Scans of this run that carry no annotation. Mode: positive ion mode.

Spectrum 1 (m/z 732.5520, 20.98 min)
229.2876 <49>
340.0171 <121>
422.1914 <66>
424.8696 <41>
430.2955 <60>
447.2500 <20>
498.5688 <264>
552.1294 <253>
562.4023 <146>
569.1138 <68>
572.8345 <189>
587.5715 <83>
605.1811 <124>
606.1831 <165>
607.4516 <88>
615.5874 <84>
616.3762 <45>
629.2179 <55>
651.4540 <38>
653.1403 <40>
673.0316 <88>
678.9654 <76>
688.4205 <79>
696.1041 <120>
697.0334 <57>
713.9287 <240>
714.4966 <999>
715.2681 <385>

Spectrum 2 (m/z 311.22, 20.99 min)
121.0277 <16>
151.1656 <32>
175.0147 <20>
182.8585 <14>
203.0103 <30>
205.1809 <12>
209.0364 <16>
212.0261 <21>
215.2056 <13>
220.8369 <15>
223.0626 <36>
225.0739 <14>
236.9263 <44>
240.2685 <12>
241.0650 <30>
247.2609 <20>
251.0437 <47>
253.2717 <20>
257.1030 <45>
265.0587 <99>
266.2010 <19>
267.0686 <68>
275.1943 <234>
279.2386 <13>
282.2499 <12>
293.2584 <999>
293.9362 <26>
302.7069 <31>

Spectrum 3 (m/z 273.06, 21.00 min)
119.0684 <70>
131.0267 <255>
143.0610 <99>
145.0524 <339>
147.1355 <67>
154.8871 <531>
157.0350 <145>
159.0609 <62>
177.0743 <96>
179.1639 <61>
181.0504 <185>
195.1965 <85>
199.0857 <316>
201.0886 <65>
211.0315 <113>
213.2100 <155>
213.9972 <125>
215.2442 <106>
217.0682 <243>
227.0784 <163>
229.2189 <117>
231.0121 <182>
235.1166 <109>
237.2252 <144>
245.1132 <206>
254.1919 <276>
255.0346 <999>
256.1628 <61>

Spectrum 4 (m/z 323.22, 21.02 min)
121.0621 <15>
183.0527 <20>
201.1498 <16>
207.1996 <28>
211.0267 <17>
215.1973 <19>
219.1155 <14>
223.1105 <34>
234.9851 <14>
239.0722 <14>
247.0941 <18>
249.1756 <13>
251.2044 <20>
259.1769 <29>
261.1400 <13>
262.9364 <23>
265.2599 <24>
267.0565 <15>
268.1898 <17>
269.1222 <84>
277.1210 <119>
279.2343 <14>
287.1012 <71>
291.0829 <42>
293.3492 <22>
295.0723 <29>
305.0675 <999>
306.2739 <34>

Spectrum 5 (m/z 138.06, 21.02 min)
56.9378 <85>
81.0401 <28>
81.9728 <115>
93.9640 <24>
95.0315 <54>
95.9155 <999>
96.9042 <521>
108.8800 <25>
109.8643 <310>
110.9167 <11>
119.8941 <340>
121.0744 <243>
122.9909 <108>

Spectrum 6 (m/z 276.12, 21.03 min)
92.9497 <23>
162.0323 <29>
163.9346 <43>
174.9191 <42>
178.1694 <29>
180.1560 <25>
185.8945 <36>
189.1622 <58>
197.9224 <41>
204.2484 <32>
206.0030 <52>
212.2335 <51>
213.9922 <32>
214.8364 <41>
216.1118 <60>
218.1361 <50>
226.0826 <26>
228.8796 <61>
230.2476 <464>
231.1378 <70>
232.1868 <115>
233.0972 <68>
234.1587 <154>
248.1991 <188>
257.2482 <73>
258.1009 <999>
259.1622 <100>
260.9763 <96>

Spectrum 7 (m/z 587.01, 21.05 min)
249.2345 <79>
277.2135 <71>
313.2068 <261>
314.3074 <82>
355.2778 <90>
368.9930 <69>
400.4197 <73>
441.1305 <160>
443.2596 <85>
459.2242 <295>
460.1361 <173>
472.8587 <223>
473.5234 <185>
503.2021 <105>
505.6894 <131>
513.4733 <68>
523.2523 <68>
525.2486 <92>
526.3041 <68>
528.3345 <79>
532.1689 <118>
540.2128 <100>
541.2207 <155>
555.1692 <95>
568.0468 <319>
568.9353 <999>
569.5752 <215>
577.3790 <77>

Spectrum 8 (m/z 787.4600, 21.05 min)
272.1275 <140>
303.3649 <45>
353.1974 <39>
405.0421 <61>
414.1445 <135>
444.6945 <49>
467.0307 <69>
469.1142 <48>
513.2808 <39>
529.2927 <38>
606.3564 <197>
643.5342 <98>
644.1895 <31>
659.2419 <91>
681.0703 <85>
705.4105 <207>
715.0690 <60>
715.6254 <59>
716.2504 <95>
718.5469 <174>
723.2405 <104>
727.3378 <228>
733.4173 <64>
743.2500 <18>
750.6962 <233>
751.3522 <241>
769.3127 <999>
770.2850 <37>

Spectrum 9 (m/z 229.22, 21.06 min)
83.0015 <38>
94.9935 <22>
96.8860 <32>
109.1423 <56>
111.1251 <20>
123.1157 <55>
126.0987 <26>
144.8366 <18>
150.9591 <23>
154.9520 <36>
158.9156 <50>
167.0809 <15>
169.1377 <37>
170.0301 <25>
171.0295 <14>
172.9731 <101>
183.0008 <37>
185.1834 <26>
185.9756 <18>
186.9739 <72>
188.1700 <32>
193.1734 <172>
194.2159 <25>
197.0709 <16>
199.2450 <30>
201.0612 <93>
211.0729 <999>
212.0923 <34>

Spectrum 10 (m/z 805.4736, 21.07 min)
287.1136 <158>
318.2042 <77>
369.3563 <92>
379.0287 <226>
428.2755 <92>
459.3047 <131>
463.8115 <215>
518.2606 <280>
585.0051 <158>
638.9828 <273>
641.5413 <194>
659.3893 <330>
677.3644 <224>
680.5417 <160>
693.0402 <114>
702.7086 <128>
708.6634 <795>
713.2293 <247>
725.2839 <153>
742.9030 <156>
751.4160 <273>
760.7799 <102>
771.3673 <247>
772.3754 <175>
775.4972 <288>
786.9993 <929>
787.9170 <999>

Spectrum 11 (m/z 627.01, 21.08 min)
197.1034 <64>
226.0589 <31>
275.2509 <127>
313.2029 <51>
353.1908 <105>
371.2321 <210>
373.2907 <66>
385.0426 <30>
402.2032 <27>
403.0088 <47>
404.3862 <35>
462.8708 <26>
499.0523 <999>
499.6964 <31>
500.2410 <24>
507.0710 <29>
538.4821 <30>
539.1432 <78>
542.4546 <79>
567.0904 <28>
568.2377 <33>
572.9660 <30>
583.3527 <49>
590.4382 <40>
591.1938 <65>
608.4096 <173>
609.5569 <191>
610.3394 <37>

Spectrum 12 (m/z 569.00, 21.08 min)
181.1172 <175>
227.0252 <136>
251.1721 <276>
295.1147 <180>
314.1555 <256>
315.3353 <337>
323.3274 <122>
368.9350 <159>
396.2239 <136>
439.3070 <179>
441.1255 <480>
442.3196 <541>
463.4391 <165>
469.2920 <153>
499.0974 <116>
504.7436 <163>
506.0788 <111>
522.2609 <174>
522.8656 <469>
523.4669 <195>
525.4351 <168>
531.1055 <179>
532.1756 <283>
533.0697 <328>
536.5513 <148>
550.3976 <845>
551.1351 <999>
552.2604 <165>

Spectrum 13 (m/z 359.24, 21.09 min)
171.1347 <32>
229.2833 <74>
231.1416 <33>
232.2439 <79>
245.2623 <45>
258.2011 <46>
267.0366 <35>
288.1062 <41>
290.9142 <33>
295.2373 <96>
297.2049 <38>
298.9767 <156>
303.0412 <94>
305.1570 <55>
312.3047 <46>
313.1057 <210>
314.1959 <194>
315.1518 <62>
317.7923 <49>
323.2688 <305>
324.1054 <28>
327.1403 <62>
331.1298 <60>
340.2703 <112>
341.1375 <999>
341.9713 <128>
344.0934 <29>
349.9066 <40>

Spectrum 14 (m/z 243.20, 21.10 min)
97.1174 <12>
104.9497 <13>
141.1558 <14>
144.8560 <17>
155.9978 <13>
159.1915 <12>
161.1399 <13>
164.8830 <15>
169.0353 <17>
171.0658 <14>
173.1236 <27>
183.0047 <31>
185.0461 <16>
187.0670 <41>
189.2247 <102>
197.1890 <39>
198.1046 <26>
199.1562 <15>
201.2073 <23>
202.0888 <23>
207.1093 <573>
215.2117 <32>
216.2661 <24>
221.8846 <40>
225.0671 <999>

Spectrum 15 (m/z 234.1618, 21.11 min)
80.8966 <99>
82.8825 <39>
84.9409 <16>
93.0208 <19>
94.9472 <46>
96.9685 <69>
99.9660 <31>
106.9859 <116>
108.9668 <34>
110.9827 <70>
113.9999 <78>
121.0215 <85>
123.0708 <36>
125.0274 <49>
128.0547 <74>
135.0531 <64>
139.1259 <24>
142.0920 <39>
163.0842 <999>
174.1159 <23>
181.1039 <687>
188.2214 <20>
191.0863 <13>
191.8300 <20>
198.1373 <981>
206.1831 <17>
216.0178 <81>
217.0834 <16>

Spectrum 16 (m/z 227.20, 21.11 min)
80.9389 <17>
82.8688 <17>
84.9659 <19>
111.0599 <20>
121.0387 <44>
123.1387 <136>
125.0063 <64>
127.1063 <48>
129.1118 <19>
137.0404 <67>
149.1472 <43>
151.0633 <39>
157.1618 <33>
158.9625 <15>
165.0684 <103>
167.0399 <40>
167.9999 <72>
170.9802 <45>
181.0534 <137>
182.2016 <46>
183.1778 <24>
185.0483 <54>
191.0835 <999>
195.0738 <32>
196.9889 <29>
199.0857 <45>
209.0251 <706>
209.9402 <58>

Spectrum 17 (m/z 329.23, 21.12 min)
95.0261 <87>
109.0348 <136>
110.8899 <36>
123.0314 <62>
128.9208 <523>
163.1590 <40>
165.1219 <37>
181.1611 <45>
182.9624 <569>
195.0554 <46>
201.1309 <109>
201.9923 <63>
213.1041 <46>
227.0876 <76>
241.1558 <30>
253.0296 <36>
257.2642 <30>
259.2347 <31>
267.3108 <35>
269.0569 <54>
273.0382 <33>
282.9362 <96>
285.2259 <89>
287.0992 <35>
293.1488 <98>
301.2062 <146>
311.0616 <999>
312.0172 <75>

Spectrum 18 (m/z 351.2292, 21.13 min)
135.1587 <11>
149.1177 <11>
181.1176 <11>
183.0585 <17>
197.0224 <17>
215.1391 <123>
223.2149 <15>
233.1214 <226>
249.2177 <10>
251.1662 <126>
269.2345 <22>
279.0942 <239>
287.0396 <137>
291.2245 <16>
297.0248 <839>
305.1483 <47>
315.1346 <57>
319.1514 <21>
332.0964 <28>
333.0579 <999>
334.2180 <24>

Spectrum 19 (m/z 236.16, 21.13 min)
80.8805 <90>
83.0312 <31>
93.0653 <16>
94.9533 <45>
96.9802 <78>
99.9478 <48>
107.0151 <81>
109.0276 <42>
111.0006 <53>
114.0561 <67>
121.0938 <51>
123.1425 <28>
125.0652 <58>
128.0210 <59>
134.9881 <61>
137.0124 <19>
138.9472 <19>
142.1143 <31>
163.0920 <999>
165.1263 <23>
175.9918 <15>
181.1029 <690>
183.1933 <24>
190.0300 <27>
198.1581 <878>
200.0706 <43>
218.0824 <73>
218.9252 <18>

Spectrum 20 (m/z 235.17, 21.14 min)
81.0486 <50>
82.0424 <40>
96.9597 <36>
97.9892 <44>
107.1191 <36>
107.9470 <58>
114.0567 <44>
121.0291 <41>
122.1230 <67>
124.1649 <29>
126.0509 <57>
134.9912 <60>
161.0772 <37>
163.0978 <41>
164.1059 <884>
164.9468 <46>
167.1788 <48>
177.1348 <37>
179.0917 <149>
181.1452 <29>
182.0968 <562>
189.1220 <33>
190.0727 <29>
193.1140 <67>
199.1369 <999>
206.9129 <58>
217.0517 <280>
217.9665 <34>

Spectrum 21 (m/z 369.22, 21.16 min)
154.9919 <52>
179.0338 <28>
212.9720 <29>
221.0823 <39>
225.1915 <56>
227.1308 <28>
241.1911 <30>
243.2437 <33>
252.1416 <48>
256.2086 <41>
261.3120 <29>
287.2915 <41>
291.0120 <31>
295.2337 <28>
300.2407 <37>
306.1324 <72>
308.2614 <31>
309.2900 <67>
311.2420 <55>
323.1940 <110>
324.1475 <165>
325.1706 <51>
331.2971 <29>
333.1491 <366>
337.0794 <55>
350.0943 <182>
351.0923 <999>
352.1841 <134>

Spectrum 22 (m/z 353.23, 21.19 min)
135.0728 <14>
183.0138 <32>
197.0683 <23>
215.0929 <139>
216.2599 <13>
233.1166 <289>
234.0270 <22>
235.1621 <20>
251.1003 <163>
253.2488 <31>
269.0314 <26>
271.2544 <13>
279.1308 <255>
280.0482 <11>
281.1892 <22>
289.0552 <158>
293.2753 <20>
296.2647 <51>
297.0896 <999>
298.1008 <103>
299.0667 <96>
307.0457 <63>
310.8486 <13>
317.1496 <71>
324.9272 <16>
333.3260 <11>
334.1241 <113>
335.0267 <984>

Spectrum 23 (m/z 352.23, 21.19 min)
136.1192 <13>
180.0557 <47>
184.1956 <20>
188.2146 <13>
197.1328 <11>
215.1595 <32>
216.0686 <104>
226.1177 <31>
233.0964 <59>
234.1964 <170>
237.1722 <15>
251.1333 <30>
252.1581 <133>
270.0813 <27>
280.1608 <233>
287.1614 <47>
288.0381 <124>
294.2311 <17>
296.1627 <69>
297.1389 <78>
298.0891 <778>
306.1826 <41>
307.1204 <36>
316.1617 <68>
320.1104 <15>
333.2177 <105>
334.0682 <999>
335.1899 <38>

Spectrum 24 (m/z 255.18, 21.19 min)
95.1002 <88>
104.9857 <186>
108.9968 <85>
121.0404 <69>
135.0068 <169>
137.0382 <57>
138.9615 <41>
147.0910 <40>
149.0631 <159>
151.0298 <473>
163.0729 <91>
165.0470 <63>
166.9753 <66>
177.1284 <70>
181.0579 <84>
183.1197 <45>
184.9848 <107>
195.1806 <40>
197.0170 <50>
199.0764 <224>
203.1127 <98>
205.1471 <601>
209.1487 <141>
213.1535 <113>
219.1782 <144>
227.1210 <827>
237.1163 <999>
237.9910 <44>

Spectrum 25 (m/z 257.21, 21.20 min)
95.1222 <22>
121.0672 <24>
124.9757 <25>
141.0077 <26>
151.1122 <52>
157.0148 <34>
169.1331 <44>
175.1736 <26>
179.0816 <66>
183.1530 <35>
187.2235 <21>
193.2258 <23>
197.1131 <43>
199.1064 <57>
201.0081 <41>
203.1369 <171>
205.2277 <20>
211.0604 <51>
212.0197 <21>
215.1375 <61>
216.0813 <31>
221.0381 <999>
227.0767 <34>
229.1160 <88>
230.1106 <19>
239.0949 <968>
240.0068 <68>
242.1969 <81>

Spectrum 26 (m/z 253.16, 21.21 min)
94.9630 <54>
100.9440 <407>
107.0818 <97>
108.9906 <59>
119.0133 <53>
121.0209 <111>
123.0090 <130>
125.0818 <128>
132.9772 <158>
134.9871 <202>
147.0176 <370>
149.1517 <357>
153.0234 <75>
161.0607 <98>
163.1441 <132>
169.1395 <66>
175.1446 <56>
183.1618 <180>
191.2050 <83>
193.0898 <52>
197.0479 <193>
203.1001 <817>
207.0760 <105>
209.0932 <80>
211.1656 <79>
217.1279 <160>
235.0428 <999>
236.1104 <69>

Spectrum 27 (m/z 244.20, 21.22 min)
88.0081 <14>
114.1495 <13>
124.0822 <12>
137.0994 <32>
138.1710 <18>
143.9348 <16>
146.0991 <34>
153.0713 <16>
172.0485 <20>
182.1191 <15>
183.0439 <18>
186.1180 <12>
187.0608 <13>
188.0169 <51>
189.8389 <11>
198.1568 <61>
199.1242 <22>
200.1079 <21>
201.1404 <39>
202.1024 <97>
214.2629 <44>
215.2357 <12>
216.1700 <81>
226.0078 <999>
227.9537 <14>
228.7477 <30>
229.2692 <38>
230.2368 <26>

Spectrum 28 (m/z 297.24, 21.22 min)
135.0178 <34>
153.1319 <24>
171.1582 <33>
191.0168 <26>
209.1971 <27>
215.1703 <145>
223.2320 <29>
225.0507 <29>
226.1392 <22>
233.1437 <135>
236.9552 <95>
238.1310 <45>
239.1291 <51>
240.9754 <59>
243.0084 <31>
251.1152 <471>
252.1883 <50>
253.3131 <40>
255.2061 <25>
256.1351 <23>
257.1752 <25>
261.0080 <126>
265.1318 <23>
269.2130 <123>
270.1795 <36>
279.1191 <999>
280.1332 <75>
297.2390 <92>

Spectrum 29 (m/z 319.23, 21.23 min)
108.9379 <20>
123.0985 <22>
135.0120 <23>
173.1880 <32>
175.0426 <20>
191.0478 <36>
192.8820 <33>
203.2184 <53>
213.0876 <26>
223.1257 <23>
231.0690 <21>
245.1265 <70>
249.1606 <43>
254.8377 <33>
256.9023 <25>
258.1177 <18>
259.1197 <55>
261.0919 <103>
265.2289 <34>
269.1684 <18>
273.1694 <139>
276.2253 <45>
276.9702 <22>
278.3468 <20>
283.0905 <187>
291.1099 <75>
301.1207 <999>
302.1252 <59>

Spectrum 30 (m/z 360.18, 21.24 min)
105.9112 <89>
117.0314 <45>
139.0704 <26>
173.1579 <55>
209.0946 <275>
225.1645 <25>
227.0507 <575>
231.1640 <35>
243.2884 <34>
253.1992 <29>
254.8482 <183>
261.3208 <45>
282.0813 <43>
291.0063 <29>
294.0243 <85>
297.1979 <49>
298.3411 <28>
300.2109 <43>
301.1046 <26>
303.2533 <32>
312.2151 <647>
314.2350 <50>
315.2146 <98>
316.1105 <34>
323.2161 <51>
341.2865 <169>
342.1168 <999>
343.2132 <82>

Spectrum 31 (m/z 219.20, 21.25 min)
89.0334 <377>
101.0269 <58>
106.9331 <239>
109.0659 <101>
118.9761 <42>
121.1315 <46>
123.1447 <67>
135.0410 <79>
144.1076 <60>
145.0214 <999>
149.0112 <41>
151.1883 <57>
159.1416 <64>
160.1025 <29>
161.0265 <273>
163.0197 <369>
173.0490 <188>
174.2264 <70>
175.1203 <178>
176.1626 <28>
176.9845 <219>
177.8714 <29>
183.1020 <40>
189.0417 <32>
191.0503 <230>
201.0386 <876>
202.0247 <141>
203.1154 <675>

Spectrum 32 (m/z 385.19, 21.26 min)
207.1239 <43>
209.0899 <27>
211.0384 <28>
217.1663 <29>
249.1104 <32>
253.2085 <50>
257.3106 <63>
274.1144 <29>
277.0608 <206>
313.1884 <59>
319.0013 <34>
321.0983 <34>
321.7531 <29>
323.1790 <35>
330.7242 <44>
331.2509 <57>
335.1322 <24>
339.1073 <62>
340.4180 <64>
341.3466 <44>
343.0311 <58>
349.1059 <791>
352.7452 <26>
357.2259 <30>
358.4297 <25>
366.4157 <34>
367.0222 <999>
367.9646 <50>

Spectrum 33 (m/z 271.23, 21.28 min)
121.0837 <29>
128.8631 <19>
156.9958 <20>
169.1111 <19>
175.1594 <20>
183.0952 <51>
185.1402 <39>
187.1314 <29>
197.0760 <49>
199.1645 <24>
201.0427 <33>
207.0198 <43>
209.2123 <38>
211.0611 <47>
215.1567 <61>
217.1298 <52>
218.1559 <20>
225.1966 <114>
226.2510 <23>
227.1239 <77>
229.0902 <95>
235.1296 <270>
239.1232 <41>
240.9290 <24>
242.2183 <45>
243.1425 <185>
253.1136 <999>
254.0300 <98>

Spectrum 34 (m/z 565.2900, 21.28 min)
213.0046 <79>
215.1382 <87>
233.2720 <118>
248.9732 <107>
251.1203 <658>
269.2965 <214>
372.3213 <108>
378.3316 <85>
398.9647 <84>
416.1178 <129>
437.2092 <147>
440.4552 <160>
478.7011 <124>
479.2175 <127>
481.3926 <103>
493.1595 <79>
502.3113 <78>
507.3328 <84>
511.2865 <172>
519.2104 <353>
520.1868 <153>
521.4327 <139>
527.2758 <100>
529.2345 <405>
546.5381 <380>
547.1813 <999>
548.1016 <331>
556.0192 <79>

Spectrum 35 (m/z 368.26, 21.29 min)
169.0573 <46>
219.9931 <37>
227.0888 <47>
237.0490 <41>
240.1082 <48>
240.9862 <74>
264.2208 <92>
265.1476 <89>
267.1939 <48>
270.0629 <71>
280.1942 <54>
285.0150 <53>
286.2701 <98>
295.0874 <58>
305.0564 <177>
307.3112 <70>
308.1860 <99>
309.1020 <109>
314.1464 <50>
321.8657 <51>
323.1302 <321>
332.1621 <148>
332.9704 <54>
336.3630 <48>
340.3207 <107>
349.1672 <299>
350.0686 <999>
351.0504 <505>

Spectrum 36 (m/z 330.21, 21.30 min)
121.1453 <16>
128.9356 <31>
136.0814 <91>
141.9620 <20>
149.0287 <37>
160.0066 <26>
177.9797 <16>
183.0399 <18>
202.0424 <747>
214.1667 <38>
220.1508 <16>
221.0963 <13>
223.9867 <19>
229.2205 <19>
242.2262 <40>
252.1041 <136>
266.2195 <39>
267.0916 <51>
271.1746 <17>
272.3322 <15>
284.1628 <999>
285.1258 <64>
286.0527 <15>
287.9955 <75>
293.9900 <29>
302.3021 <16>
312.1382 <176>
313.0975 <37>

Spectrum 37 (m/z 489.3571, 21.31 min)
243.1896 <35>
255.0336 <34>
293.0355 <62>
315.1920 <73>
341.2511 <42>
343.9991 <37>
347.1982 <51>
352.2021 <44>
355.0516 <33>
361.0453 <34>
362.3470 <54>
387.0153 <36>
405.0287 <37>
425.0861 <54>
431.3919 <34>
438.7946 <43>
441.2214 <50>
443.2809 <68>
444.1212 <35>
445.1693 <185>
451.1473 <48>
453.1401 <212>
457.3484 <51>
467.2943 <33>
471.0089 <999>
471.5399 <106>
472.3115 <49>
480.4756 <46>

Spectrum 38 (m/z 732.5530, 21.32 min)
367.0868 <44>
384.9472 <45>
387.1123 <117>
409.3434 <63>
437.2905 <38>
457.1150 <48>
477.2581 <129>
507.7086 <39>
516.7617 <114>
547.5905 <84>
561.1119 <166>
587.7104 <49>
606.0060 <51>
615.1227 <59>
627.2259 <115>
634.8158 <364>
649.4931 <69>
653.3166 <107>
661.5813 <193>
674.0005 <104>
678.8290 <84>
689.2372 <50>
690.3474 <99>
695.4891 <67>
697.6841 <176>
705.4585 <43>
715.3766 <999>
724.5150 <327>

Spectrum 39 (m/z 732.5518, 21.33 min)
232.1457 <216>
278.1084 <68>
281.0251 <327>
386.2556 <108>
431.2285 <188>
440.8188 <146>
454.4085 <177>
478.3799 <387>
574.2144 <103>
597.2278 <145>
600.4534 <78>
604.3248 <124>
605.1402 <222>
606.5012 <109>
624.8199 <144>
627.2487 <137>
634.2120 <124>
642.8294 <113>
653.2971 <171>
659.2637 <196>
672.5663 <146>
678.0368 <89>
688.1331 <924>
695.0378 <103>
696.1273 <405>
697.3104 <441>
714.3388 <999>
715.4784 <176>

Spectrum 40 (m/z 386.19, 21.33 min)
214.2164 <31>
230.1081 <28>
256.2065 <22>
259.3022 <34>
260.1066 <29>
275.2181 <23>
278.1613 <270>
280.8971 <21>
301.2794 <35>
304.2912 <24>
306.1833 <31>
309.3599 <33>
314.0284 <169>
322.6572 <21>
323.2948 <101>
326.1844 <40>
332.2136 <249>
339.0565 <23>
340.1427 <76>
341.1155 <109>
342.1190 <64>
343.2532 <21>
350.0609 <999>
354.0778 <53>
358.2076 <130>
367.3018 <42>
368.0851 <981>
369.1467 <64>

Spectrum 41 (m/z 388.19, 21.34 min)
147.0687 <20>
165.0938 <36>
166.0498 <29>
194.1006 <25>
230.1502 <28>
255.9653 <55>
278.2314 <275>
280.1388 <62>
298.2531 <32>
303.3404 <28>
309.0453 <24>
310.7789 <36>
313.7958 <38>
314.2983 <51>
316.2478 <60>
325.2365 <62>
333.9448 <99>
342.2464 <90>
343.2401 <121>
344.0562 <37>
346.3155 <53>
351.9661 <819>
353.0238 <67>
358.1858 <22>
360.2419 <56>
369.3201 <26>
370.0045 <999>
371.1162 <156>

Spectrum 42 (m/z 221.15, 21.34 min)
107.0885 <58>
109.0462 <17>
111.0190 <18>
121.1148 <66>
123.0727 <39>
125.1108 <37>
126.0322 <15>
133.0746 <22>
135.1270 <105>
142.9847 <21>
145.1593 <47>
150.0850 <33>
150.8194 <34>
153.0637 <276>
161.0997 <144>
163.1439 <226>
164.9707 <344>
175.1145 <113>
176.1536 <40>
177.1777 <66>
178.0095 <58>
179.0331 <177>
180.0835 <17>
185.2090 <131>
193.1755 <517>
203.0661 <999>
204.0309 <56>
205.9658 <17>

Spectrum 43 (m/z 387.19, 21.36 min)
191.0881 <11>
259.0000 <15>
260.3137 <14>
261.1747 <14>
271.1248 <15>
277.1052 <305>
279.1268 <12>
287.2175 <17>
295.2856 <21>
305.1575 <27>
313.0457 <125>
315.0779 <69>
323.3322 <21>
327.1335 <17>
329.1239 <27>
331.0581 <126>
333.0839 <26>
341.0556 <45>
342.2176 <12>
343.3610 <34>
344.2985 <16>
346.0472 <12>
350.3701 <38>
351.0741 <894>
355.1482 <14>
358.3907 <17>
368.3499 <28>
368.9586 <999>

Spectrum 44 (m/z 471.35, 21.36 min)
187.0197 <28>
219.1022 <26>
223.1754 <27>
247.1270 <41>
267.1909 <27>
315.2105 <32>
333.1367 <31>
343.1240 <98>
371.1882 <80>
372.8450 <40>
396.3449 <26>
397.0010 <26>
399.2393 <34>
400.8907 <33>
407.1490 <130>
408.1274 <27>
409.3954 <59>
413.1839 <34>
417.0915 <38>
425.1815 <170>
427.3034 <80>
428.2264 <33>
429.2551 <45>
435.3224 <259>
439.1777 <80>
452.2379 <98>
453.1472 <999>
454.2915 <74>

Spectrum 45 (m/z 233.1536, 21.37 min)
95.0743 <45>
105.0858 <46>
107.0511 <101>
119.0648 <42>
130.9739 <43>
133.1097 <50>
134.9940 <22>
145.0582 <33>
147.1166 <77>
150.0567 <22>
151.0278 <50>
157.1306 <26>
159.0040 <87>
161.1398 <29>
164.9541 <25>
170.9632 <112>
175.1215 <65>
177.1739 <123>
187.0899 <392>
188.1505 <23>
189.0604 <111>
190.9810 <277>
197.0684 <40>
201.9578 <25>
205.0450 <183>
215.0893 <999>
216.1955 <47>
218.1909 <27>

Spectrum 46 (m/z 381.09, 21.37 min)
122.8794 <27>
141.0681 <29>
158.8092 <26>
210.0570 <37>
218.1656 <26>
232.9769 <48>
235.1214 <79>
236.1504 <87>
237.1337 <48>
254.0966 <34>
268.7756 <33>
275.1550 <28>
281.1099 <26>
283.1886 <26>
289.1557 <31>
291.0922 <33>
293.2148 <65>
295.1462 <36>
321.1326 <67>
324.3160 <150>
335.1340 <67>
336.2502 <61>
337.1444 <83>
339.1740 <71>
345.1330 <276>
349.3245 <48>
362.0852 <90>
363.0547 <999>

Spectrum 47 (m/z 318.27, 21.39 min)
113.1186 <34>
113.9341 <20>
156.8583 <24>
172.1478 <25>
174.0473 <24>
187.2375 <24>
191.1749 <30>
200.2081 <44>
203.2301 <47>
218.0660 <23>
222.1109 <44>
229.2696 <20>
236.1802 <60>
240.1553 <22>
254.1837 <23>
258.1280 <61>
258.9811 <26>
261.0673 <25>
272.1370 <297>
273.1868 <80>
274.2594 <20>
275.1420 <59>
282.1695 <127>
290.1068 <77>
300.1166 <999>
301.0796 <76>
303.2645 <42>
304.2498 <23>

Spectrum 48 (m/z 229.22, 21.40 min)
96.9898 <12>
99.8518 <17>
108.8976 <13>
129.0477 <13>
130.0602 <999>
156.0733 <142>
169.0275 <15>
173.0315 <17>
179.1186 <17>
183.0584 <13>
184.9881 <14>
187.0331 <12>
187.8030 <15>
192.9989 <42>
197.0475 <32>
201.0858 <22>
211.0332 <304>
212.1173 <17>

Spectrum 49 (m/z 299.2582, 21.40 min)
155.2037 <12>
167.0591 <33>
169.0649 <15>
183.0155 <17>
187.0918 <13>
199.1001 <12>
204.9403 <17>
215.2194 <13>
217.0488 <23>
223.1472 <13>
225.1664 <21>
235.1479 <25>
239.2083 <47>
240.1396 <21>
241.1517 <21>
243.1660 <26>
245.2236 <13>
253.1648 <138>
254.2674 <32>
255.1710 <23>
256.1042 <20>
257.1978 <38>
263.1980 <152>
266.9494 <21>
271.1649 <65>
281.0929 <999>
282.1309 <17>
283.2118 <14>

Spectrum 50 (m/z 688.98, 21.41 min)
317.0061 <152>
373.2377 <242>
399.3908 <206>
413.2402 <275>
433.0182 <119>
452.0595 <136>
510.4771 <156>
527.3638 <130>
535.2289 <259>
560.2744 <288>
561.3177 <538>
602.3151 <135>
607.1348 <246>
609.7080 <399>
626.2271 <145>
634.3372 <149>
635.3991 <294>
644.2349 <527>
645.3032 <176>
652.3954 <216>
652.9449 <125>
653.5959 <135>
657.8941 <268>
662.2830 <111>
665.4453 <125>
669.1286 <494>
670.4149 <421>
671.2548 <999>

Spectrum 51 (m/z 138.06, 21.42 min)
82.0466 <144>
84.9460 <21>
94.9333 <79>
95.8967 <999>
96.9406 <583>
109.0306 <43>
109.9064 <164>
120.0464 <199>

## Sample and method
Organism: Spheciospongia vesparium
Acquired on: 7T LTQ FT Ultra, Thermo Fisher Scientific
Sample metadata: setting: near-shore hard bottom reef; material: seawater dissolved organic matter extract; treatment: exhalent seawater; method: reverse phase LC, positive ESI, FT-ICR
Study: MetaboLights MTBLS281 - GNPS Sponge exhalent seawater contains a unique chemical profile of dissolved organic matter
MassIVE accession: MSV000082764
